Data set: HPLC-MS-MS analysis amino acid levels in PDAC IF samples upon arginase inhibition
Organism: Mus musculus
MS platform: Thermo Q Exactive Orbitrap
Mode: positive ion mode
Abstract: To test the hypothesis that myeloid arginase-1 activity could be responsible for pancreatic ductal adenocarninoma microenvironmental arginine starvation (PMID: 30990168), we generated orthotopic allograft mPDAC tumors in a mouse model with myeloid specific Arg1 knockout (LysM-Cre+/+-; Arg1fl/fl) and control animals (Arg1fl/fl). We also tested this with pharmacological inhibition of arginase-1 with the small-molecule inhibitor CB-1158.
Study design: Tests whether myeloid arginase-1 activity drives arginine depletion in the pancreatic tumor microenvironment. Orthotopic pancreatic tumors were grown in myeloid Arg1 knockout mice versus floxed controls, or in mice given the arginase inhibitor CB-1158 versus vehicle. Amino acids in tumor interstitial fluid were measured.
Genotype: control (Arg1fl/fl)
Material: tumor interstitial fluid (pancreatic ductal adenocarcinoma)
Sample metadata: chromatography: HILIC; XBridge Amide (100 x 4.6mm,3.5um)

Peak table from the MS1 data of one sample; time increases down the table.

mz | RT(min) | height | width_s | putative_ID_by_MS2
74.0964 | 0.12 | 1.2e7 | 8 |
81.0448 | 0.20 | 3.8e6 | 6 |
114.0662 | 0.22 | 9.8e5 | 6 |
74.0964 | 0.28 | 6.4e6 | 9 |
79.9897 | 0.33 | 1.0e6 | 20 |
83.0603 | 0.40 | 1.0e7 | 25 |
81.0447 | 0.40 | 4.5e6 | 16 |
114.0662 | 0.48 | 1.0e6 | 14 |
90.0549 | 0.51 | 9.3e5 | 17 |
114.0662 | 0.56 | 1.0e6 | 15 |
81.0448 | 0.64 | 3.9e6 | 8 |
79.9897 | 0.72 | 1.2e6 | 6 |
105.0423 | 0.72 | 8.8e5 | 43 |
83.0603 | 0.77 | 1.0e7 | 15 |
79.9897 | 0.85 | 1.3e6 | 11 |
114.0662 | 0.87 | 1.0e6 | 34 |
81.0447 | 0.92 | 4.5e6 | 60 |
79.9897 | 1.03 | 1.3e6 | 20 |
83.0603 | 1.08 | 9.7e6 | 9 |
79.9898 | 1.21 | 1.2e6 | 8 |
90.0549 | 1.28 | 9.7e5 | 28 |
181.0283 | 1.31 | 3.3e6 | 77 |
79.9897 | 1.31 | 1.3e6 | 9 |
83.0603 | 1.44 | 9.7e6 | 15 |
118.0862 | 1.46 | 1.0e6 | 176 | C5H12NO2+
83.0603 | 1.57 | 9.8e6 | 8 |
90.0549 | 1.57 | 9.7e5 | 28 |
79.9897 | 1.69 | 1.4e6 | 25 |
83.0603 | 1.78 | 1.1e7 | 25 |
81.0448 | 1.78 | 4.5e6 | 12 |
79.9897 | 1.78 | 1.5e6 | 22 |
112.8957 | 1.78 | 1.1e6 | 195 |
105.0423 | 1.78 | 9.8e5 | 130 |
114.0662 | 1.85 | 9.8e5 | 17 |
90.0549 | 1.88 | 9.6e5 | 17 |
181.0283 | 2.24 | 3.1e6 | 48 |
79.9897 | 2.24 | 1.4e6 | 20 |
83.0603 | 2.29 | 9.9e6 | 30 |
95.0603 | 2.32 | 1.3e6 | 114 | C5H7N2+
114.0662 | 2.32 | 9.8e5 | 20 |
90.0549 | 2.37 | 9.7e5 | 25 |
81.0447 | 2.39 | 4.5e6 | 26 |
83.0603 | 2.55 | 9.8e6 | 28 |
90.0549 | 2.55 | 9.5e5 | 19 |
79.9897 | 2.63 | 1.1e6 | 17 |
114.0662 | 2.71 | 9.7e5 | 25 |
81.0448 | 2.73 | 3.9e6 | 6 |
90.0549 | 2.96 | 9.6e5 | 9 |
114.0662 | 2.96 | 9.3e5 | 12 |
83.0603 | 3.02 | 8.4e6 | 5 |
81.0447 | 3.02 | 4.0e6 | 16 |
83.0603 | 3.09 | 9.5e6 | 14 |
81.0448 | 3.20 | 4.1e6 | 6 |
81.0447 | 3.30 | 4.3e6 | 11 |
430.3801 | 3.45 | 1.1e6 | 6 |
458.4198 | 3.53 | 8.1e6 | 9 | C27H56NO4+
421.2844 | 3.53 | 5.3e6 | 9 | C27H37N2O2+
463.3312 | 3.53 | 3.9e6 | 12 |
338.3413 | 3.55 | 4.7e6 | 6 |
430.3883 | 3.55 | 2.4e6 | 7 |
365.2217 | 3.55 | 2.1e6 | 7 |
379.2375 | 3.55 | 1.6e6 | 9 |
228.1956 | 3.55 | 1.5e6 | 7 |
244.1905 | 3.55 | 1.1e6 | 8 |
399.2497 | 3.57 | 5.5e6 | 10 |
105.0422 | 3.60 | 1.2e6 | 27 |
64.0159 | 3.62 | 2.0e6 | 24 |
79.9896 | 3.62 | 1.5e6 | 30 |
386.2086 | 3.62 | 1.2e6 | 13 |
418.3519 | 3.62 | 1.2e6 | 11 |
393.2854 | 3.67 | 7.7e7 | 14 |
434.3117 | 3.67 | 3.1e7 | 14 | C23H40N5O3+
411.2502 | 3.67 | 1.3e7 | 10 |
376.2586 | 3.67 | 1.3e7 | 13 |
398.2407 | 3.67 | 1.2e7 | 12 |
395.2761 | 3.67 | 7.0e6 | 11 |
431.3474 | 3.67 | 2.9e6 | 12 |
348.3103 | 3.67 | 9.6e5 | 12 |
415.2109 | 3.69 | 1.5e8 | 11 |
390.3210 | 3.69 | 5.1e7 | 11 | C21H44NO5+
414.2148 | 3.69 | 2.3e7 | 12 |
373.2944 | 3.69 | 1.3e7 | 11 |
355.2838 | 3.69 | 1.1e7 | 11 |
281.1381 | 3.69 | 5.0e6 | 11 |
95.0603 | 3.69 | 1.1e6 | 15 |
397.2002 | 3.69 | 1.1e6 | 12 |
295.1172 | 3.69 | 1.0e6 | 11 |
453.1666 | 3.71 | 6.2e7 | 12 |
437.1926 | 3.71 | 1.2e7 | 14 |
119.0854 | 3.71 | 5.1e6 | 11 |
135.0802 | 3.71 | 2.5e6 | 12 |
432.2372 | 3.74 | 1.6e8 | 11 |
473.2638 | 3.74 | 4.6e7 | 15 |
83.0603 | 3.74 | 1.3e7 | 36 |
450.3781 | 3.74 | 9.4e6 | 10 |
375.3102 | 3.74 | 2.3e6 | 11 |
362.2896 | 3.74 | 2.2e6 | 10 |
357.2996 | 3.74 | 1.3e6 | 11 |
415.3406 | 3.74 | 1.2e6 | 10 |
392.3368 | 3.74 | 1.1e6 | 10 |
